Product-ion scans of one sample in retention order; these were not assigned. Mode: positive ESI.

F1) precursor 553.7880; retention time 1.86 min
127.087  9%
129.105  6%
135.972  5%
172.109  4%
255.148  7%
266.114  8%
285.157  5%
329.188  5%
333.778  5%
334.988  5%
382.725  5%
388.706  4%
402.683  4%
411.685  4%
414.227  4%
467.226  5%
475.245  8%
475.745  8%
481.696  4%
494.270  5%
497.291  5%
531.496  7%
540.521  7%
544.292  6%
549.648  6%
551.299  4%
552.278  5%
553.788  100%

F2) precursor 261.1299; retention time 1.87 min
86.061  8%
97.030  8%
109.092  5%
139.996  5%
149.009  7%
156.970  8%
158.996  11%
176.991  13%
180.000  11%
193.022  8%
195.027  5%
201.842  12%
214.032  7%
218.939  6%
232.002  7%
242.137  9%
261.127  100%

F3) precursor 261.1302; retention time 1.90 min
86.098  5%
111.078  8%
113.036  6%
116.987  5%
137.078  6%
156.013  7%
158.003  7%
158.999  6%
167.002  8%
176.023  7%
177.010  11%
185.127  8%
191.019  12%
195.019  8%
202.028  9%
207.104  8%
209.039  9%
214.932  6%
215.987  9%
216.111  6%
218.941  5%
219.017  11%
223.066  5%
236.951  5%
241.133  7%
243.128  5%
248.156  8%
261.134  100%

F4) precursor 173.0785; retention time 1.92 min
99.031  9%
109.098  5%
121.009  4%
125.963  5%
132.956  7%
136.994  6%
144.003  14%
148.997  4%
149.938  6%
150.016  6%
150.972  8%
154.976  3%
155.971  13%
156.035  6%
162.042  7%
163.026  10%
167.014  15%
168.975  11%
173.078  100%

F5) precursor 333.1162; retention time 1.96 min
93.045  6%
104.990  5%
120.077  11%
135.111  8%
136.078  6%
139.004  4%
167.085  6%
169.025  5%
183.099  7%
189.083  6%
204.885  6%
211.058  3%
215.075  8%
222.928  7%
225.955  6%
227.021  7%
250.955  4%
259.013  13%
267.887  5%
275.043  11%
275.112  10%
276.110  7%
279.914  6%
293.087  6%
299.187  5%
314.090  5%
323.972  8%
333.116  100%

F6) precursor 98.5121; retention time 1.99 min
77.998  56%
82.063  51%
96.009  100%

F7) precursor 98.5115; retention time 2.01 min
77.996  23%
86.007  22%
87.004  100%
95.009  26%
96.010  51%
97.009  19%

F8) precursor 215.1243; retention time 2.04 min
85.070  5%
114.947  4%
127.053  3%
129.067  4%
137.060  4%
143.057  5%
149.942  13%
150.970  9%
155.979  4%
163.072  5%
168.974  4%
170.065  2%
173.983  9%
179.071  3%
181.063  6%
183.097  4%
191.968  7%
204.086  11%
208.944  3%
209.954  4%
209.986  5%
210.993  13%
215.126  100%

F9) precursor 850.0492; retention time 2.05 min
156.077  8%
240.133  7%
245.933  7%
251.892  7%
289.120  8%
296.873  9%
359.944  8%
429.074  7%
452.995  8%
458.673  8%
486.200  7%
567.043  8%
583.992  12%
604.226  7%
634.647  7%
639.866  7%
669.205  8%
675.989  16%
714.046  8%
722.230  9%
727.316  8%
750.406  7%
753.962  8%
764.331  8%
807.994  100%
809.017  24%
835.315  8%
850.057  39%

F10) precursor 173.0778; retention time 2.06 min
128.063  14%
128.103  9%
129.990  10%
131.927  11%
137.097  12%
141.045  14%
142.999  10%
149.942  5%
150.018  19%
150.973  13%
153.956  11%
168.983  11%
173.078  100%

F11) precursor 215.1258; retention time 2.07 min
99.047  7%
109.102  6%
115.957  9%
124.002  16%
128.990  12%
129.011  8%
132.959  29%
149.923  6%
149.947  7%
151.102  9%
155.978  6%
158.007  10%
171.013  10%
172.057  11%
172.943  8%
173.980  8%
176.057  9%
191.970  12%
197.113  5%
198.186  8%
204.048  4%
209.979  16%
215.124  100%

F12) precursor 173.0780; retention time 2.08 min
84.961  8%
128.105  6%
131.930  18%
131.976  7%
132.962  12%
132.984  11%
139.012  7%
139.072  8%
145.105  8%
146.028  7%
149.061  5%
149.939  27%
153.006  7%
155.106  9%
155.971  5%
158.979  6%
166.029  7%
173.079  100%

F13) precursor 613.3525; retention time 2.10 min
157.136  5%
203.103  6%
214.134  5%
217.130  7%
219.072  5%
233.121  5%
233.167  7%
242.946  5%
245.123  13%
249.055  5%
268.169  5%
278.189  4%
366.892  5%
433.475  5%
491.178  4%
524.601  6%
534.032  5%
550.876  5%
553.768  4%
554.811  8%
555.509  5%
555.767  5%
567.974  5%
569.514  5%
591.669  5%
598.275  6%
610.331  5%
613.351  100%

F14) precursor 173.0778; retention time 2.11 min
88.015  14%
95.086  8%
111.983  10%
132.955  8%
142.041  9%
148.997  11%
149.944  7%
150.969  6%
155.979  12%
163.023  7%
167.005  8%
167.956  10%
173.076  100%

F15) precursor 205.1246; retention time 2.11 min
75.014  9%
92.060  11%
120.976  14%
147.958  8%
149.052  5%
149.942  10%
159.075  9%
165.050  5%
187.072  11%
187.111  18%
198.997  8%
205.125  100%

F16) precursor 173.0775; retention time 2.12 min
84.961  7%
86.095  8%
97.988  9%
108.913  8%
113.937  5%
118.917  5%
121.022  14%
130.970  6%
131.054  6%
131.928  6%
149.937  18%
150.020  18%
155.967  5%
156.101  7%
160.066  11%
167.017  6%
167.949  5%
173.078  100%

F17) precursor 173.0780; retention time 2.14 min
84.963  9%
102.091  9%
110.025  12%
113.992  10%
126.922  5%
131.005  8%
131.932  18%
131.969  6%
148.977  7%
149.940  14%
149.974  6%
150.013  6%
152.059  8%
165.014  9%
167.967  5%
173.077  100%

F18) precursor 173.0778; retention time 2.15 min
86.096  16%
116.054  12%
117.011  12%
117.065  10%
121.010  10%
122.010  11%
131.925  10%
131.965  10%
132.009  11%
148.997  22%
149.940  11%
150.013  24%
150.180  8%
153.038  12%
155.979  28%
156.973  18%
156.995  7%
158.900  9%
161.064  17%
167.957  13%
170.061  12%
173.079  100%

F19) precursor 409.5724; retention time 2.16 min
86.099  85%
110.067  60%
113.059  37%
120.080  100%
131.045  50%
133.105  48%
167.144  35%
183.000  42%
198.117  48%
210.097  50%
217.124  68%
229.084  73%
230.209  37%
232.973  44%
233.163  61%
245.134  37%
247.092  45%
279.056  35%
291.132  63%
302.019  58%
317.030  37%
328.176  61%
339.146  35%
384.092  69%
385.004  47%
385.098  39%
399.226  42%
399.683  52%

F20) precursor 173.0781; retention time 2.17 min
111.961  7%
115.040  10%
121.012  13%
130.050  7%
130.969  10%
132.000  18%
133.099  7%
148.018  8%
148.999  6%
149.933  7%
150.011  8%
157.032  7%
162.003  5%
167.007  5%
173.079  100%

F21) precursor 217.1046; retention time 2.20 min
79.020  8%
80.062  7%
129.101  12%
131.084  13%
133.926  6%
138.093  5%
140.000  18%
155.074  6%
156.066  6%
167.966  7%
173.091  9%
173.983  16%
177.007  8%
177.033  8%
180.018  7%
188.120  7%
191.967  7%
192.977  5%
192.999  9%
194.034  16%
199.066  4%
217.104  100%

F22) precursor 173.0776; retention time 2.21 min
121.009  8%
131.928  10%
149.064  12%
149.924  8%
150.023  13%
150.966  8%
151.937  7%
165.007  6%
167.971  10%
169.002  4%
170.064  8%
173.079  100%

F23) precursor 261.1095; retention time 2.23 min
98.982  3%
125.061  3%
127.037  3%
132.986  8%
146.023  2%
148.063  2%
151.068  3%
155.017  3%
166.913  2%
189.108  2%
193.051  3%
209.080  4%
219.099  14%
234.075  6%
237.105  4%
261.109  100%

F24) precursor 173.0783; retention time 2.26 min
117.066  11%
131.085  8%
132.957  7%
133.022  10%
148.979  9%
149.931  9%
150.019  7%
150.185  10%
151.055  13%
154.932  7%
155.984  9%
161.066  9%
171.063  7%
173.078  100%

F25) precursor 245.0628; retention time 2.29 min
98.975  5%
123.050  14%
124.991  8%
141.028  7%
147.110  11%
149.056  11%
177.007  7%
189.107  8%
191.017  10%
193.129  7%
209.152  7%
211.133  8%
214.058  7%
215.021  6%
215.044  11%
223.100  11%
232.031  6%
241.040  8%
245.063  100%

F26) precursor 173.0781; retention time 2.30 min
117.073  4%
121.036  6%
131.927  15%
137.965  7%
142.953  8%
143.013  7%
148.978  7%
149.942  7%
150.012  18%
150.955  11%
153.087  8%
155.085  7%
158.938  7%
164.184  7%
173.079  100%

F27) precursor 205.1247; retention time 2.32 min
76.023  8%
90.931  4%
103.020  7%
116.060  9%
117.020  8%
121.970  8%
124.044  8%
129.068  9%
140.965  10%
158.013  7%
158.996  6%
159.081  15%
163.048  8%
167.021  14%
169.001  5%
181.126  10%
182.074  9%
187.001  5%
187.113  6%
188.075  5%
188.113  6%
193.839  4%
205.125  100%

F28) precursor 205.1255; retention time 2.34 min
75.026  9%
79.021  7%
124.985  6%
128.048  7%
131.086  4%
132.089  8%
145.097  7%
148.058  6%
158.980  4%
160.116  7%
163.112  4%
176.023  6%
177.087  6%
181.020  8%
181.125  4%
183.010  4%
187.113  12%
188.124  6%
205.125  100%

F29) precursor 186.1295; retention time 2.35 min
79.021  14%
84.082  16%
94.042  11%
98.975  12%
103.023  32%
111.078  17%
116.988  15%
117.070  18%
121.031  18%
122.909  12%
125.064  12%
131.088  11%
140.003  23%
144.022  14%
145.106  35%
157.084  18%
162.029  15%
162.985  21%
163.115  100%
164.028  12%
164.119  17%
166.070  23%
169.119  26%
175.068  16%
176.023  14%
181.129  69%
181.940  19%
186.132  58%

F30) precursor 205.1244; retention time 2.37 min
75.028  6%
87.043  5%
103.056  6%
121.033  7%
123.925  3%
127.095  6%
143.055  5%
147.114  3%
159.074  6%
161.059  6%
163.115  17%
164.119  3%
173.052  6%
175.039  6%
182.068  4%
187.109  14%
189.095  4%
199.024  3%
202.050  2%
203.178  4%
205.126  100%

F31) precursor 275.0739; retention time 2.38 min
76.075  11%
83.080  11%
97.103  7%
121.028  12%
145.095  9%
150.908  5%
170.963  7%
186.091  7%
191.036  9%
205.087  11%
215.041  9%
233.115  10%
234.955  9%
245.055  17%
246.063  14%
247.084  10%
253.014  12%
257.062  15%
259.058  11%
267.909  13%
272.822  11%
275.075  100%

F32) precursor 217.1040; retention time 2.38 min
114.951  5%
133.924  9%
134.986  9%
171.072  5%
176.074  9%
195.043  10%
199.079  14%
210.053  6%
214.044  7%
217.106  100%

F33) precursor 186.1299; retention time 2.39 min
75.025  31%
79.019  15%
116.983  18%
121.031  16%
125.983  10%
127.092  42%
134.996  17%
135.053  18%
143.960  13%
143.999  17%
144.062  12%
145.107  46%
156.149  14%
158.010  16%
162.034  12%
162.966  15%
163.017  17%
163.115  100%
163.977  25%
164.022  26%
164.115  10%
169.122  18%
176.004  10%
177.017  15%
181.020  27%
181.128  13%
183.022  12%
186.131  10%

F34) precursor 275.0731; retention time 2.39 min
90.977  15%
146.930  12%
178.046  8%
187.071  10%
188.084  8%
189.050  8%
191.033  12%
206.972  11%
210.973  10%
211.981  5%
212.009  8%
229.018  11%
235.025  8%
245.062  11%
265.071  10%
275.072  100%

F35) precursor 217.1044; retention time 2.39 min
150.984  7%
155.087  7%
158.993  10%
169.985  9%
177.005  11%
184.093  4%
190.948  7%
191.994  10%
192.962  7%
199.109  9%
201.149  14%
217.104  100%

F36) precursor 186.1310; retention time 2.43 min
79.022  16%
84.957  14%
89.042  15%
97.993  14%
100.992  20%
102.968  15%
103.018  15%
103.057  27%
107.052  15%
114.968  18%
116.983  16%
121.030  27%
121.069  18%
123.085  18%
125.978  12%
127.090  40%
135.076  12%
142.072  14%
145.103  61%
145.967  13%
150.992  15%
158.999  14%
163.116  91%
164.037  21%
164.119  34%
170.097  23%
182.127  19%
186.127  100%

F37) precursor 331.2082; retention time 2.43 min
127.003  5%
134.010  4%
134.920  5%
149.055  7%
155.016  6%
160.982  5%
169.075  5%
185.136  5%
191.026  4%
193.093  7%
204.065  5%
205.044  4%
210.928  4%
214.240  6%
223.109  6%
237.081  4%
256.043  5%
257.217  4%
270.932  4%
283.947  9%
289.911  5%
290.911  5%
297.168  4%
308.096  6%
311.049  4%
311.264  4%
329.187  6%
331.208  100%

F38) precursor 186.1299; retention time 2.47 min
75.028  9%
91.055  11%
98.975  11%
107.053  12%
120.040  9%
121.030  11%
122.033  13%
127.097  18%
129.064  8%
133.066  9%
140.008  11%
145.105  37%
159.079  8%
162.015  14%
163.115  100%
164.106  11%
167.033  10%
167.144  5%
169.059  15%
176.940  11%
180.992  6%
181.022  7%
181.127  23%
186.133  42%

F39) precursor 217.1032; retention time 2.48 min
81.066  6%
114.955  7%
128.069  7%
139.112  7%
144.036  7%
158.012  7%
164.018  9%
171.082  5%
173.981  5%
181.120  6%
187.075  26%
192.971  7%
194.987  6%
195.015  9%
199.077  13%
201.056  8%
203.090  4%
204.043  5%
217.103  100%

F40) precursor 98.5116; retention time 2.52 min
77.999  44%
86.009  41%
86.990  33%
87.003  94%
95.012  26%
96.009  100%

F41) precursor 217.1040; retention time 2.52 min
81.066  7%
132.959  19%
134.092  10%
140.078  8%
150.981  10%
151.940  10%
155.974  9%
163.057  8%
169.950  11%
175.033  7%
176.999  8%
178.998  6%
188.017  8%
201.067  11%
206.033  8%
217.105  100%

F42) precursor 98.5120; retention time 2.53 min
87.004  100%
96.011  66%

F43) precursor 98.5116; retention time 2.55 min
86.981  18%
87.004  47%
96.008  100%

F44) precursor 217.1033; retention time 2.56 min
98.971  7%
128.977  9%
133.928  7%
149.083  7%
157.989  7%
159.083  7%
170.060  8%
174.950  7%
176.020  4%
183.014  7%
187.055  8%
192.979  5%
193.971  10%
200.128  10%
217.105  100%

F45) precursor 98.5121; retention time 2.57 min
86.007  17%
87.005  100%
94.979  14%
96.008  11%

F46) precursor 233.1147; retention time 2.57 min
81.029  9%
98.985  10%
101.965  10%
113.993  10%
127.092  10%
136.009  12%
155.106  9%
173.116  6%
175.033  11%
181.041  8%
192.008  6%
192.936  5%
193.974  16%
200.100  8%
202.101  14%
204.104  8%
206.066  9%
215.141  13%
215.167  8%
216.967  8%
223.009  5%
233.117  100%

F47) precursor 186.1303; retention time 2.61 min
75.025  9%
84.959  5%
89.023  4%
100.990  4%
103.020  4%
116.065  6%
116.984  4%
121.032  7%
125.061  5%
127.094  15%
136.954  6%
140.006  5%
142.079  5%
145.052  4%
145.105  34%
146.024  6%
146.042  5%
153.091  6%
157.098  8%
159.115  4%
161.972  4%
162.003  5%
162.923  4%
163.115  100%
164.116  6%
169.101  5%
181.125  34%
186.130  29%

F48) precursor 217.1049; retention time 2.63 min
75.027  5%
129.060  10%
131.091  10%
155.065  13%
157.100  7%
159.021  9%
163.117  7%
166.025  5%
179.045  10%
195.031  7%
198.182  6%
199.166  5%
200.056  7%
200.123  5%
205.056  6%
217.103  100%

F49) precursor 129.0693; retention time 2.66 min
114.036  6%
129.070  100%

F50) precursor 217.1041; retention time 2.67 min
95.014  15%
97.063  8%
98.971  6%
115.055  6%
116.002  5%
129.069  16%
133.929  5%
150.966  6%
152.973  7%
158.100  10%
176.151  7%
177.090  4%
183.099  10%
187.056  9%
191.023  6%
193.931  6%
194.985  5%
195.021  5%
198.012  8%
199.131  9%
201.767  6%
206.113  8%
217.103  100%

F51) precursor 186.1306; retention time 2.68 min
74.949  6%
75.026  13%
84.962  4%
85.063  5%
97.063  6%
117.070  14%
127.094  14%
131.052  5%
131.079  9%
133.975  7%
145.110  10%
146.019  4%
147.083  5%
153.123  4%
157.098  12%
158.006  4%
162.910  6%
163.115  100%
164.029  7%
164.062  5%
164.116  10%
169.015  5%
173.078  5%
175.080  5%
177.868  7%
180.037  5%
181.122  27%
186.132  35%

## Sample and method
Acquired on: maXis
Study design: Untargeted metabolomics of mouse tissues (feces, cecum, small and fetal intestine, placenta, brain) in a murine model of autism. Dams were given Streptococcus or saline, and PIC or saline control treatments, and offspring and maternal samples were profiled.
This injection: run type: blank
Title: CalTech murine model autism study
Tags: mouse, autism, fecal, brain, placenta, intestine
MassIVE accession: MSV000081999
